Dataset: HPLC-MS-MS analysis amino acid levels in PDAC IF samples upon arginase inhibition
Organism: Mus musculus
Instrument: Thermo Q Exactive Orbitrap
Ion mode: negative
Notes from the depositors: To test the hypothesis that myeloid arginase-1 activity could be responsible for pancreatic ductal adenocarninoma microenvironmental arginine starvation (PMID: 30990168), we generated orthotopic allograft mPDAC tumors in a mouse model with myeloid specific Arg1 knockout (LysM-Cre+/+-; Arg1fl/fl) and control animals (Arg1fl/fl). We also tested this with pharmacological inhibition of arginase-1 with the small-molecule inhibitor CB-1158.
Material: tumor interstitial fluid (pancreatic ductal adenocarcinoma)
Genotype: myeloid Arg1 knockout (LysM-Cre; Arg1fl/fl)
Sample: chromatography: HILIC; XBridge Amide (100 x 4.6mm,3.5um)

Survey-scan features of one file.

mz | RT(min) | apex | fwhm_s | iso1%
169.878 | 0.77 | 6.6e4 | 45 | -
364.890 | 0.77 | 2.3e4 | 174 | -
352.946 | 0.77 | 2.2e4 | 180 | -
110.036 | 0.77 | 2.0e4 | 200 | -
73.030 | 0.83 | 5.0e5 | 23 | -
123.902 | 0.83 | 3.5e5 | 62 | -
114.920 | 0.83 | 1.4e4 | 15 | -
156.985 | 0.85 | 3.9e4 | 29 | -
150.998 | 0.85 | 1.6e4 | 72 | -
258.764 | 0.85 | 1.6e4 | 71 | -
130.082 | 0.85 | 1.4e4 | 45 | -
141.924 | 0.85 | 1.3e4 | 171 | -
141.063 | 0.88 | 2.6e4 | 15 | -
69.009 | 0.98 | 3.2e5 | 12 | -
61.020 | 0.98 | 4.3e4 | 6 | -
141.011 | 1.01 | 6.2e4 | 28 | -
141.036 | 1.01 | 1.4e4 | 52 | -
112.052 | 1.03 | 5.1e5 | 29 | -
89.048 | 1.06 | 2.3e4 | 9 | -
114.921 | 1.06 | 1.5e4 | 14 | -
105.019 | 1.13 | 4.9e4 | 23 | -
89.037 | 1.13 | 2.0e4 | 12 | -
135.971 | 1.16 | 4.7e5 | 196 | -
169.878 | 1.16 | 6.0e4 | 14 | -
60.020 | 1.16 | 2.6e4 | 12 | -
116.069 | 1.16 | 2.2e4 | 8 | -
113.036 | 1.24 | 2.5e4 | 209 | -
141.027 | 1.24 | 1.8e4 | 69 | -
83.025 | 1.27 | 4.0e5 | 14 | -
105.019 | 1.27 | 5.5e4 | 9 | -
251.981 | 1.27 | 2.5e4 | 165 | -
140.036 | 1.27 | 2.3e4 | 208 | -
114.056 | 1.29 | 5.2e5 | 125 | -
87.009 | 1.29 | 2.6e5 | 34 | -
228.993 | 1.29 | 2.8e4 | 177 | -
410.904 | 1.29 | 1.5e4 | 68 | -
157.872 | 1.29 | 1.3e4 | 57 | -
142.020 | 1.34 | 4.8e5 | 96 | -
141.012 | 1.34 | 7.1e4 | 46 | -
156.984 | 1.34 | 4.2e4 | 43 | -
140.971 | 1.34 | 3.5e4 | 71 | -
99.009 | 1.34 | 2.2e4 | 18 | -
114.921 | 1.34 | 1.7e4 | 25 | -
140.998 | 1.34 | 1.6e4 | 65 | -
89.048 | 1.37 | 2.3e4 | 8 | -
89.037 | 1.37 | 1.8e4 | 28 | -
130.092 | 1.37 | 1.4e4 | 32 | -
105.019 | 1.39 | 6.3e4 | 17 | -
73.030 | 1.42 | 5.0e5 | 28 | -
60.020 | 1.42 | 3.3e4 | 15 | -
74.025 | 1.44 | 2.9e5 | 106 | -
114.921 | 1.44 | 1.8e4 | 22 | -
89.029 | 1.44 | 1.8e4 | 17 | -
99.008 | 1.47 | 2.1e4 | 6 | -
141.193 | 1.60 | 1.5e4 | 65 | -
156.985 | 1.62 | 4.3e4 | 48 | -
173.009 | 1.62 | 1.4e4 | 96 | -
130.082 | 1.62 | 1.3e4 | 28 | -
141.011 | 1.65 | 7.5e4 | 17 | -
92.035 | 1.65 | 4.9e4 | 163 | -
116.025 | 1.67 | 3.4e4 | 214 | -
112.052 | 1.70 | 4.8e5 | 8 | -
69.009 | 1.70 | 3.6e5 | 46 | -
89.027 | 1.70 | 4.6e4 | 37 | -
118.041 | 1.70 | 2.8e4 | 209 | -
141.067 | 1.73 | 1.6e4 | 95 | -
93.009 | 1.73 | 1.6e4 | 91 | -
330.956 | 1.75 | 2.2e4 | 129 | -
293.028 | 1.78 | 2.9e4 | 132 | -
99.009 | 1.78 | 2.2e4 | 42 | -
131.071 | 1.80 | 3.2e4 | 211 | -
184.832 | 1.80 | 2.0e4 | 202 | -
89.037 | 1.80 | 1.5e4 | 8 | -
135.031 | 1.80 | 1.5e4 | 165 | -
141.029 | 1.80 | 1.3e4 | 23 | -
142.020 | 1.83 | 5.4e5 | 85 | -
105.019 | 1.83 | 5.6e4 | 15 | -
235.974 | 1.83 | 2.0e4 | 191 | -
198.976 | 1.83 | 1.5e4 | 95 | -
112.052 | 1.85 | 4.5e5 | 8 | -
83.025 | 1.85 | 4.0e5 | 48 | -
141.012 | 1.85 | 5.6e4 | 18 | -
61.020 | 1.85 | 3.9e4 | 6 | -
140.972 | 1.85 | 3.1e4 | 26 | -
89.002 | 1.85 | 2.7e4 | 28 | -
319.008 | 1.85 | 2.6e4 | 103 | -
73.030 | 1.88 | 4.8e5 | 20 | -
169.878 | 1.88 | 6.6e4 | 72 | -
312.927 | 1.88 | 2.0e4 | 166 | -
89.022 | 1.93 | 5.8e4 | 48 | -
119.031 | 1.93 | 2.5e4 | 57 | -
139.976 | 1.93 | 1.3e4 | 146 | -
114.020 | 2.01 | 3.9e4 | 218 | -
215.033 | 2.01 | 1.3e4 | 25 | -
219.007 | 2.01 | 1.3e4 | 82 | -
69.009 | 2.03 | 3.9e5 | 48 | -
140.973 | 2.03 | 3.1e4 | 32 | -
252.979 | 2.11 | 8.8e4 | 169 | -
328.959 | 2.11 | 4.6e4 | 168 | -
138.056 | 2.11 | 1.4e4 | 162 | -
167.878 | 2.14 | 7.8e4 | 209 | -
210.983 | 2.14 | 1.6e4 | 123 | -
250.982 | 2.16 | 2.1e5 | 180 | -
157.062 | 2.16 | 1.3e4 | 200 | -
169.875 | 2.16 | 1.3e4 | 14 | -
130.092 | 2.16 | 1.3e4 | 14 | -
61.020 | 2.19 | 4.6e4 | 12 | -
121.031 | 2.19 | 3.0e4 | 20 | -
141.036 | 2.19 | 2.0e4 | 35 | -
141.027 | 2.19 | 1.6e4 | 39 | -
256.961 | 2.21 | 1.5e4 | 100 | -
130.083 | 2.21 | 1.3e4 | 12 | -
196.994 | 2.24 | 3.8e4 | 191 | -
346.879 | 2.24 | 1.8e4 | 125 | -
73.030 | 2.26 | 4.8e5 | 18 | -
74.025 | 2.26 | 2.8e5 | 38 | -
130.082 | 2.26 | 1.3e4 | 28 | -
83.025 | 2.29 | 4.0e5 | 22 | -
105.019 | 2.29 | 5.5e4 | 39 | -
156.986 | 2.29 | 3.8e4 | 68 | -
141.063 | 2.29 | 2.4e4 | 11 | -
89.048 | 2.29 | 2.3e4 | 11 | -
232.979 | 2.34 | 1.5e4 | 85 | -
112.052 | 2.37 | 4.8e5 | 26 | -
122.072 | 2.37 | 2.3e4 | 199 | -
168.858 | 2.37 | 1.5e4 | 194 | -
130.092 | 2.37 | 1.4e4 | 9 | -
138.020 | 2.39 | 3.0e4 | 209 | -
128.053 | 2.39 | 1.7e4 | 205 | -
154.948 | 2.39 | 1.6e4 | 203 | -
112.896 | 2.42 | 2.6e4 | 206 | -
99.009 | 2.42 | 2.2e4 | 11 | -
65.016 | 2.42 | 1.7e4 | 34 | -
73.030 | 2.47 | 4.6e5 | 8 | -
238.994 | 2.55 | 7.5e4 | 221 | -
141.011 | 2.55 | 7.1e4 | 46 | -
140.997 | 2.55 | 1.7e4 | 38 | -
115.004 | 2.57 | 3.0e4 | 194 | -
141.193 | 2.57 | 1.8e4 | 9 | -
89.113 | 2.57 | 1.7e4 | 37 | -
60.020 | 2.62 | 2.2e4 | 11 | -
99.008 | 2.65 | 2.0e4 | 14 | -
119.031 | 2.68 | 2.2e4 | 20 | -
141.062 | 2.70 | 3.1e4 | 29 | -
119.031 | 2.70 | 2.2e4 | 37 | -
157.044 | 2.70 | 1.7e4 | 183 | -
74.025 | 2.73 | 2.7e5 | 15 | -
125.900 | 2.73 | 5.3e4 | 20 | -
99.009 | 2.73 | 2.4e4 | 20 | -
131.085 | 2.73 | 1.4e4 | 46 | -
120.035 | 2.75 | 1.4e4 | 89 | -
134.900 | 2.78 | 1.3e4 | 14 | -
105.019 | 2.80 | 5.5e4 | 12 | -
242.790 | 2.80 | 1.6e4 | 200 | -
141.193 | 2.83 | 1.5e4 | 12 | -
305.082 | 2.88 | 2.6e4 | 11 | -
114.921 | 2.88 | 2.3e4 | 73 | -
398.032 | 2.88 | 2.2e4 | 205 | -
191.020 | 2.88 | 1.9e4 | 182 | -
286.912 | 2.91 | 1.6e5 | 185 | -
288.909 | 2.91 | 7.0e4 | 174 | -
165.837 | 2.91 | 5.0e4 | 49 | -
287.911 | 2.91 | 2.6e4 | 77 | -
130.092 | 2.91 | 1.3e4 | 26 | -
83.025 | 2.93 | 4.0e5 | 28 | -
69.009 | 2.93 | 3.3e5 | 15 | -
169.878 | 2.93 | 7.0e4 | 66 | -
195.906 | 2.93 | 3.2e4 | 51 | -
126.905 | 2.96 | 1.7e5 | 199 | -
232.925 | 2.96 | 6.1e4 | 185 | -
163.840 | 2.96 | 5.1e4 | 48 | -
418.017 | 2.96 | 2.4e4 | 22 | -
98.967 | 2.96 | 1.9e4 | 48 | -
114.920 | 2.96 | 1.4e4 | 19 | -
144.870 | 2.96 | 1.3e4 | 22 | -
209.934 | 2.98 | 6.7e4 | 186 | -
89.022 | 2.98 | 5.9e4 | 28 | -
243.028 | 2.98 | 3.2e4 | 130 | -
89.002 | 3.01 | 2.8e4 | 40 | -
211.931 | 3.01 | 2.3e4 | 185 | -
232.979 | 3.01 | 1.5e4 | 45 | -
140.972 | 3.04 | 3.6e4 | 34 | -
212.928 | 3.06 | 2.1e4 | 56 | -
127.997 | 3.06 | 1.7e4 | 163 | -
83.025 | 3.09 | 3.7e5 | 8 | -
213.056 | 3.09 | 3.1e4 | 14 | -
141.067 | 3.09 | 1.3e4 | 22 | -
96.970 | 3.11 | 6.3e4 | 51 | -
99.008 | 3.11 | 2.0e4 | 19 | -
279.004 | 3.11 | 1.7e4 | 31 | -
190.970 | 3.11 | 1.6e4 | 140 | -
300.749 | 3.11 | 1.4e4 | 76 | -
110.899 | 3.14 | 1.7e5 | 235 | -
174.964 | 3.14 | 1.6e4 | 113 | -
112.015 | 3.16 | 1.8e4 | 150 | -
150.890 | 3.16 | 1.4e4 | 71 | -
166.861 | 3.16 | 1.4e4 | 53 | -
183.007 | 3.16 | 1.4e4 | 105 | -
89.028 | 3.19 | 5.0e4 | 28 | -
118.970 | 3.22 | 2.5e5 | 235 | -
194.906 | 3.22 | 1.8e5 | 80 | -
61.020 | 3.22 | 4.2e4 | 23 | -
277.007 | 3.22 | 2.1e4 | 57 | -
198.976 | 3.22 | 1.6e4 | 42 | -
141.011 | 3.24 | 7.4e4 | 39 | -
174.004 | 3.24 | 1.6e4 | 69 | -
141.030 | 3.24 | 1.5e4 | 12 | -
241.030 | 3.27 | 9.6e4 | 119 | -
144.965 | 3.27 | 4.2e4 | 9 | -
391.978 | 3.27 | 3.5e4 | 77 | -
114.934 | 3.27 | 3.4e4 | 215 | -
151.051 | 3.27 | 1.5e4 | 199 | -
154.051 | 3.27 | 1.4e4 | 74 | -
489.278 | 3.29 | 1.5e5 | 11 | 27
298.943 | 3.29 | 1.0e5 | 11 | -
125.900 | 3.29 | 5.5e4 | 35 | -
134.900 | 3.29 | 1.6e4 | 16 | -
199.134 | 3.29 | 1.3e4 | 40 | -
91.022 | 3.32 | 6.5e4 | 6 | -
89.048 | 3.32 | 2.1e4 | 36 | -
160.935 | 3.35 | 7.6e4 | 26 | 12
459.294 | 3.35 | 2.6e4 | 9 | -
168.914 | 3.35 | 1.9e4 | 122 | -
124.052 | 3.35 | 1.5e4 | 116 | -
265.108 | 3.37 | 1.2e5 | 12 | 14
307.195 | 3.37 | 7.6e4 | 15 | -
465.305 | 3.37 | 5.4e4 | 12 | 33
347.187 | 3.37 | 4.8e4 | 11 | -
361.202 | 3.37 | 4.2e4 | 12 | -
316.018 | 3.37 | 2.6e4 | 9 | -
119.031 | 3.37 | 2.1e4 | 17 | -
89.037 | 3.37 | 2.0e4 | 36 | -
107.956 | 3.40 | 3.1e4 | 11 | -
212.002 | 3.40 | 1.9e4 | 8 | -
421.227 | 3.42 | 4.5e5 | 12 | 19
91.022 | 3.42 | 2.5e5 | 19 | -
215.015 | 3.42 | 5.3e4 | 20 | -
220.941 | 3.42 | 4.8e4 | 14 | -
351.222 | 3.42 | 3.5e4 | 12 | -
381.247 | 3.42 | 2.7e4 | 12 | -
167.072 | 3.42 | 2.2e4 | 14 | -
178.844 | 3.42 | 2.2e4 | 8 | -
165.047 | 3.42 | 1.6e4 | 8 | -
240.059 | 3.45 | 5.4e5 | 12 | 9
293.179 | 3.45 | 4.8e5 | 14 | 16
395.244 | 3.45 | 4.5e5 | 14 | 25
241.057 | 3.45 | 4.3e5 | 11 | -
149.010 | 3.45 | 2.7e5 | 17 | -
250.145 | 3.45 | 1.5e5 | 18 | 16
224.027 | 3.45 | 1.1e5 | 21 | -
337.206 | 3.45 | 9.5e4 | 12 | -
473.283 | 3.45 | 8.3e4 | 18 | 31
266.889 | 3.45 | 8.1e4 | 12 | -
225.025 | 3.45 | 8.1e4 | 23 | -
264.891 | 3.45 | 6.8e4 | 12 | -
192.959 | 3.45 | 6.8e4 | 218 | -
236.953 | 3.45 | 6.2e4 | 10 | -
381.232 | 3.45 | 5.3e4 | 11 | -
323.190 | 3.45 | 5.1e4 | 12 | -
266.079 | 3.45 | 4.1e4 | 14 | -
367.232 | 3.45 | 3.5e4 | 12 | -
321.211 | 3.45 | 2.9e4 | 15 | -
157.087 | 3.45 | 2.8e4 | 155 | -
310.838 | 3.45 | 2.7e4 | 8 | -
300.068 | 3.45 | 2.4e4 | 11 | -
268.886 | 3.45 | 2.2e4 | 9 | -
186.077 | 3.45 | 2.1e4 | 14 | -
251.059 | 3.45 | 2.0e4 | 8 | -
267.072 | 3.45 | 1.7e4 | 17 | -
309.174 | 3.47 | 4.0e5 | 12 | 15
166.041 | 3.47 | 3.5e5 | 16 | -
98.949 | 3.47 | 2.6e5 | 10 | -
225.062 | 3.47 | 2.4e5 | 18 | -
257.819 | 3.47 | 1.8e5 | 12 | -
255.822 | 3.47 | 1.7e5 | 12 | -
279.164 | 3.47 | 1.2e5 | 12 | 17
335.060 | 3.47 | 1.1e5 | 12 | -
266.997 | 3.47 | 8.8e4 | 15 | -
231.175 | 3.47 | 8.2e4 | 18 | -
100.946 | 3.47 | 8.1e4 | 10 | -
105.989 | 3.47 | 7.7e4 | 12 | -
417.211 | 3.47 | 7.6e4 | 13 | -
148.953 | 3.47 | 5.6e4 | 10 | -
353.216 | 3.47 | 5.3e4 | 12 | -
162.843 | 3.47 | 3.4e4 | 10 | -
367.217 | 3.47 | 3.3e4 | 6 | -
277.052 | 3.47 | 3.1e4 | 6 | -
425.258 | 3.47 | 2.7e4 | 6 | -
437.177 | 3.47 | 2.4e4 | 8 | -
141.193 | 3.47 | 1.8e4 | 25 | -
89.113 | 3.47 | 1.7e4 | 25 | -
353.201 | 3.50 | 2.0e5 | 12 | 17
443.248 | 3.50 | 1.7e5 | 10 | 27
160.061 | 3.50 | 3.6e4 | 217 | -
166.023 | 3.50 | 1.9e4 | 63 | -
229.018 | 3.52 | 2.9e5 | 12 | -
153.869 | 3.52 | 1.5e5 | 10 | -
278.916 | 3.52 | 8.4e4 | 12 | -
155.866 | 3.52 | 7.1e4 | 13 | -
141.011 | 3.52 | 6.8e4 | 29 | -
259.816 | 3.52 | 6.4e4 | 9 | -
423.162 | 3.52 | 5.9e4 | 10 | -
423.074 | 3.52 | 5.3e4 | 7 | -
479.224 | 3.52 | 3.7e4 | 6 | -
407.188 | 3.52 | 3.7e4 | 7 | -
136.899 | 3.52 | 2.4e4 | 14 | -
197.808 | 3.55 | 1.5e5 | 19 | -
397.227 | 3.55 | 9.1e4 | 12 | -
199.805 | 3.55 | 6.9e4 | 19 | -
186.980 | 3.55 | 6.0e4 | 10 | -
217.017 | 3.55 | 5.5e4 | 9 | -
387.098 | 3.55 | 4.7e4 | 12 | -
349.003 | 3.55 | 4.4e4 | 10 | -
140.972 | 3.55 | 3.4e4 | 30 | -
119.031 | 3.55 | 2.5e4 | 43 | -
205.160 | 3.57 | 4.5e5 | 18 | 16
242.176 | 3.57 | 3.4e5 | 11 | 16
465.322 | 3.57 | 1.8e5 | 10 | 31
339.978 | 3.57 | 1.4e5 | 13 | -
377.071 | 3.57 | 1.3e5 | 14 | -
218.997 | 3.57 | 1.1e5 | 13 | -
234.975 | 3.57 | 1.0e5 | 16 | -
259.083 | 3.57 | 8.3e4 | 13 | -
409.146 | 3.57 | 6.3e4 | 12 | -
245.084 | 3.57 | 6.1e4 | 10 | -
337.184 | 3.57 | 5.9e4 | 9 | -
427.189 | 3.57 | 5.4e4 | 11 | -
403.194 | 3.57 | 5.1e4 | 9 | -
213.023 | 3.57 | 5.0e4 | 7 | -
463.307 | 3.57 | 5.0e4 | 7 | -
275.005 | 3.57 | 4.6e4 | 16 | -
183.011 | 3.57 | 4.5e4 | 12 | -
447.065 | 3.57 | 4.0e4 | 17 | -
247.170 | 3.57 | 3.6e4 | 10 | -
441.252 | 3.57 | 3.5e4 | 7 | -
279.018 | 3.57 | 2.6e4 | 7 | -
314.078 | 3.60 | 4.2e5 | 19 | -
204.981 | 3.60 | 3.3e5 | 11 | -
403.307 | 3.60 | 3.3e5 | 11 | 28
315.075 | 3.60 | 2.9e5 | 19 | 15
461.291 | 3.60 | 2.4e5 | 10 | 31
233.155 | 3.60 | 2.4e5 | 11 | -
215.002 | 3.60 | 1.5e5 | 23 | -
249.150 | 3.60 | 1.2e5 | 14 | -
371.067 | 3.60 | 1.1e5 | 10 | 38
315.137 | 3.60 | 1.0e5 | 13 | -
398.292 | 3.60 | 9.0e4 | 11 | -
220.147 | 3.60 | 7.9e4 | 13 | -
98.956 | 3.60 | 6.6e4 | 8 | -
119.050 | 3.60 | 6.1e4 | 10 | -
417.026 | 3.60 | 5.4e4 | 223 | 117
373.296 | 3.60 | 5.4e4 | 10 | -
115.076 | 3.60 | 5.2e4 | 14 | -
390.240 | 3.60 | 4.9e4 | 10 | -
349.056 | 3.60 | 4.7e4 | 7 | -
171.139 | 3.60 | 4.0e4 | 10 | -
400.307 | 3.62 | 4.2e5 | 11 | 26
261.134 | 3.62 | 3.9e5 | 10 | 13
361.188 | 3.62 | 3.5e5 | 8 | 19
301.166 | 3.62 | 1.8e5 | 8 | -
439.307 | 3.62 | 1.5e5 | 8 | -
459.333 | 3.62 | 1.2e5 | 10 | -
437.244 | 3.62 | 1.2e5 | 14 | -
441.278 | 3.62 | 1.1e5 | 8 | -
369.051 | 3.62 | 1.1e5 | 10 | -
420.250 | 3.62 | 9.8e4 | 10 | -
221.155 | 3.62 | 9.4e4 | 13 | -
337.143 | 3.62 | 8.0e4 | 8 | -
323.169 | 3.62 | 8.0e4 | 13 | -
375.162 | 3.62 | 7.7e4 | 7 | -
439.245 | 3.62 | 6.8e4 | 7 | -
401.291 | 3.62 | 6.8e4 | 6 | -
311.296 | 3.62 | 5.6e4 | 10 | -
309.153 | 3.62 | 5.4e4 | 7 | -
178.948 | 3.62 | 4.9e4 | 7 | -
104.333 | 3.62 | 4.7e4 | 8 | -
441.322 | 3.62 | 4.7e4 | 7 | -
171.028 | 3.62 | 3.7e4 | 55 | -
197.093 | 3.62 | 3.2e4 | 22 | -
372.276 | 3.64 | 5.0e5 | 13 | 21
375.275 | 3.64 | 4.5e5 | 10 | 22
168.989 | 3.64 | 3.4e5 | 13 | -
359.296 | 3.64 | 2.9e5 | 11 | 28
387.275 | 3.64 | 2.8e5 | 10 | 28
283.110 | 3.64 | 2.3e5 | 15 | -
212.979 | 3.64 | 1.7e5 | 13 | -
459.203 | 3.64 | 1.0e5 | 11 | -
188.977 | 3.64 | 1.0e5 | 8 | -
417.285 | 3.64 | 8.7e4 | 11 | -
461.348 | 3.64 | 8.5e4 | 10 | -
417.251 | 3.64 | 8.1e4 | 11 | -
97.325 | 3.64 | 7.6e4 | 11 | -
389.496 | 3.64 | 5.5e4 | 7 | -
333.008 | 3.64 | 5.5e4 | 10 | -
429.195 | 3.64 | 4.3e4 | 6 | -
200.986 | 3.66 | 1.8e5 | 14 | -
355.264 | 3.66 | 1.6e5 | 14 | -
357.280 | 3.66 | 1.3e5 | 11 | -
429.241 | 3.66 | 9.9e4 | 11 | -
252.073 | 3.66 | 9.7e4 | 11 | -
